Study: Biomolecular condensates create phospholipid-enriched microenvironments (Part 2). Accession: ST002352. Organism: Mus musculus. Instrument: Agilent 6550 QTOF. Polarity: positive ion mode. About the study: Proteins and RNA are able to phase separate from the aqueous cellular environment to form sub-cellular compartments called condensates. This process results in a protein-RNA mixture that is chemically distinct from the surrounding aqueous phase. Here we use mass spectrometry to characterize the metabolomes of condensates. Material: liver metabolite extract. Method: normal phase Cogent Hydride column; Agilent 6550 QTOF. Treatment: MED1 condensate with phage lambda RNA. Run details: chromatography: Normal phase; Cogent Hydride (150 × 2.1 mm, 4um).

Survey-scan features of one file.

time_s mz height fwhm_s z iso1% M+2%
73 353.3 3.5e4 12 - - -
74 464.3 8.5e4 9 1 11 -
76 869.4 1.2e6 6 1 58 17
76 792.6 1.7e5 6 1 60 19
76 901.3 6.7e4 6 - - -
76 739.4 3.6e4 5 1 33 -
77 801.6 1.0e5 7 1 54 17
77 1177.5 6.6e4 8 1 67 29
77 927.4 6.5e4 6 1 62 -
77 708.5 4.7e4 8 1 52 -
78 663.5 4.0e6 7 1 46 10
78 885.4 3.2e6 8 1 59 17
78 902.4 9.1e5 8 1 60 17
78 721.5 2.5e5 8 1 50 14
78 680.5 2.4e5 7 1 41 12
78 1345.1 1.6e5 4 1 59 -
78 1345.6 1.4e5 5 1 29 -
78 943.4 1.1e5 8 1 61 20
78 1344.6 9.0e4 5 - - -
78 902.9 6.0e4 5 - - -
78 1342.9 4.3e4 5 1 94 -
79 623.4 4.3e4 6 1 48 -
80 647.5 2.0e5 8 1 46 12
80 654.3 2.0e5 7 1 38 9
80 637.3 8.0e4 7 1 34 -
80 419.3 3.7e4 7 - - -
81 420.3 2.7e5 5 1 21 6
81 473.3 8.5e4 6 1 40 20
81 442.3 6.1e4 5 1 29 -
81 171.1 3.8e4 5 - - -
81 411.2 3.5e4 5 1 35 -
82 149.0 1.1e5 5 - - -
82 313.1 9.8e4 4 1 33 -
82 369.1 7.1e4 5 - - -
82 561.5 4.7e4 4 - - -
82 313.3 4.5e4 6 - - -
82 281.2 4.1e4 6 - - -
82 353.3 4.0e4 10 - - -
83 502.3 2.2e6 5 1 29 6
83 438.3 1.8e5 4 1 25 14
83 327.1 1.3e5 4 1 21 -
83 163.1 5.5e4 5 - - -
83 339.3 5.0e4 6 1 32 -
83 325.2 3.8e4 5 - - -
83 149.1 3.5e4 7 - - -
84 485.3 1.9e6 5 1 28 6
84 543.3 3.7e5 5 1 34 -
84 392.3 1.3e5 5 - - -
84 337.2 1.0e5 5 - - -
84 530.3 1.0e5 5 1 32 -
84 133.1 5.5e4 6 - - -
85 452.3 2.1e5 5 1 26 22
85 414.2 4.0e4 6 - - -
86 393.3 1.4e7 6 1 24 3
86 376.3 6.1e6 6 1 21 3
86 751.5 3.2e5 4 1 46 13
86 198.2 2.5e5 4 - - -
86 366.4 1.5e5 5 1 27 14
86 434.3 1.4e5 9 1 29 -
86 768.5 9.8e4 4 1 51 -
86 421.3 7.0e4 10 1 27 -
86 703.7 4.1e4 8 1 47 -
86 398.2 3.7e4 6 - - -
87 254.2 1.4e5 8 - - -
87 211.2 1.1e5 4 1 19 -
87 193.2 1.0e5 4 - - -
87 256.2 8.7e4 6 - - -
87 272.2 6.3e4 7 - - -
88 338.3 9.3e6 9 1 23 3
88 226.2 2.7e6 7 1 15 -
88 228.2 2.0e6 7 1 14 -
88 675.7 1.1e6 9 1 48 14
88 244.2 9.6e5 7 1 14 -
88 208.2 4.1e5 7 - - -
88 209.2 3.6e5 5 1 6 -
88 771.6 2.3e5 6 1 50 15
88 444.4 2.3e5 6 - - -
88 191.1 1.8e5 7 1 15 -
88 173.1 1.5e5 8 1 14 -
88 163.1 9.6e4 5 - - -
88 399.2 8.9e4 5 1 21 -
88 242.2 7.4e4 8 - - -
88 181.2 6.9e4 8 - - -
88 424.3 6.8e4 7 1 38 -
88 95.1 6.5e4 17 - - -
88 210.2 5.4e4 8 - - -
88 224.2 5.4e4 8 - - -
88 321.3 5.1e4 5 - - -
88 175.1 5.0e4 9 - - -
88 274.2 4.0e4 11 - - -
88 109.1 3.6e4 10 - - -
89 354.3 6.9e5 4 1 26 5
89 310.3 1.3e5 9 - - -
89 242.2 1.0e5 12 - - -
89 431.4 6.1e4 7 1 28 -
89 673.7 4.8e4 9 1 48 -
89 412.4 3.4e4 3 - - -
90 336.3 1.2e6 4 1 10 -
90 352.3 1.2e6 8 1 22 -
90 415.2 1.6e5 10 1 10 -
